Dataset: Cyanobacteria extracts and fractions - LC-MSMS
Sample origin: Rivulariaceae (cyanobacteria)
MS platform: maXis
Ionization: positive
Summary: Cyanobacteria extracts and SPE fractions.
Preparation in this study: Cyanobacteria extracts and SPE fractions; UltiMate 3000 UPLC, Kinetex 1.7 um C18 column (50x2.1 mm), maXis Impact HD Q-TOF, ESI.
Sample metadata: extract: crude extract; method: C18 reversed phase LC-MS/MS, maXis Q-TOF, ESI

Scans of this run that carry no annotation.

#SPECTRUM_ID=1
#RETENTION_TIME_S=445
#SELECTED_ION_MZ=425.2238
m/z|intensité
95.053|8
109.072|10
121.072|10
123.089|7
133.074|6
135.089|7
145.076|7
147.092|6
149.033|60
150.034|8
161.107|9
167.046|9
175.126|7
299.151|28
314.177|24
317.159|7
355.219|10
365.199|74
366.201|11
370.243|9
407.357|8
425.223|100

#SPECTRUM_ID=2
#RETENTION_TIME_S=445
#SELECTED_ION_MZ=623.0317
m/z|intensité
289.930|5
331.943|9
351.951|7
393.963|16
395.958|4
413.971|12
415.966|11
455.982|13
457.977|6
475.990|17
477.986|29
540.004|80
541.007|8
558.015|25
623.032|100

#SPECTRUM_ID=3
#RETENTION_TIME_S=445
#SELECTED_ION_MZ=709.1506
m/z|intensité
223.046|1
224.046|1
299.048|1
301.047|1
355.061|1
356.061|1
357.056|2
705.516|4
706.440|1
706.520|3
707.173|1
707.389|1
707.465|1
707.525|1
709.150|100

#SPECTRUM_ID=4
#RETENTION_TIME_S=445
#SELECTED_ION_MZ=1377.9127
m/z|intensité
95.053|4
97.068|3
151.084|3
155.087|3
183.117|3
191.122|3
193.066|3
193.139|3
223.154|6
263.185|5
268.220|3
277.203|4
322.125|3
373.263|3
405.254|3
587.413|4
602.410|3
619.418|4
657.407|3
670.457|3
680.205|3
1377.916|100

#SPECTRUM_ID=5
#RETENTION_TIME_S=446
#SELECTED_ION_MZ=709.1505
m/z|intensité
223.046|2
224.046|1
225.044|1
284.999|1
299.051|1
300.051|1
301.045|1
355.059|1
356.062|1
357.060|1
358.058|1
364.218|1
431.089|1
705.515|1
706.517|1
707.172|1
707.404|1
707.491|1
709.150|100

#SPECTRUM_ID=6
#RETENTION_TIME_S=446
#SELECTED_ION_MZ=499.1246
m/z|intensité
132.075|1
167.033|1
223.044|1
225.029|2
226.029|1
227.025|2
237.061|4
238.062|2
239.059|5
240.063|1
301.048|1
343.008|2
344.008|1
359.018|1
360.018|1
361.018|4
362.016|1
408.217|1
496.307|5
496.389|1
497.313|2
499.124|100

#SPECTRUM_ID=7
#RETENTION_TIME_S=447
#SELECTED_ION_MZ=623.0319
m/z|intensité
289.929|4
331.944|8
351.951|5
393.963|17
413.970|10
415.966|10
455.983|13
457.979|5
475.990|18
477.985|29
540.004|79
541.008|9
558.015|26
623.032|100

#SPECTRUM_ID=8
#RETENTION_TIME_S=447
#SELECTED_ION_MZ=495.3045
m/z|intensité
73.010|8
149.020|15
167.032|11
181.049|8
207.013|11
223.045|30
225.025|34
226.028|7
237.063|100
238.064|20
239.060|12
281.038|9
299.049|27
341.008|23
342.009|7
355.062|8
359.019|51
360.019|17
361.016|12
407.211|9
429.085|8
495.305|49

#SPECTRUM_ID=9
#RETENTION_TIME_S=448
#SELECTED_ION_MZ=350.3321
m/z|intensité
69.033|25
71.049|19
81.035|15
83.051|15
88.079|83
95.053|44
97.069|18
105.040|14
109.071|38
114.060|20
123.087|15
142.096|26
147.091|13
156.114|68
170.132|64
184.148|68
198.165|45
212.183|43
226.199|15
240.214|25
320.283|20
350.332|100

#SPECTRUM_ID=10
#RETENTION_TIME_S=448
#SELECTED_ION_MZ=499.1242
m/z|intensité
81.035|4
95.052|3
105.038|3
163.086|3
225.031|4
237.062|8
238.064|6
239.061|6
254.232|6
301.048|3
361.012|7
390.289|4
407.211|7
408.215|15
409.216|5
440.250|10
496.308|100
496.403|5
496.451|5
497.313|33
497.444|3
499.124|89

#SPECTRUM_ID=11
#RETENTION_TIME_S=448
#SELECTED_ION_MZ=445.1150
m/z|intensité
73.010|37
91.026|12
105.040|11
133.073|20
147.040|17
149.020|50
167.032|28
207.014|15
225.026|62
227.019|14
324.979|14
325.977|14
327.215|10
341.009|24
342.983|15
359.021|100
360.022|22
361.018|16
405.255|11
442.351|18
443.287|50
443.335|27

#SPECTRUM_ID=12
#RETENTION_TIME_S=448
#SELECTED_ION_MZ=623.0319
m/z|intensité
289.929|4
331.942|10
333.939|4
351.951|6
393.963|18
395.958|4
413.970|11
415.966|10
455.981|13
457.979|4
475.989|15
477.985|28
478.984|4
540.003|86
541.006|10
558.014|26
623.032|100
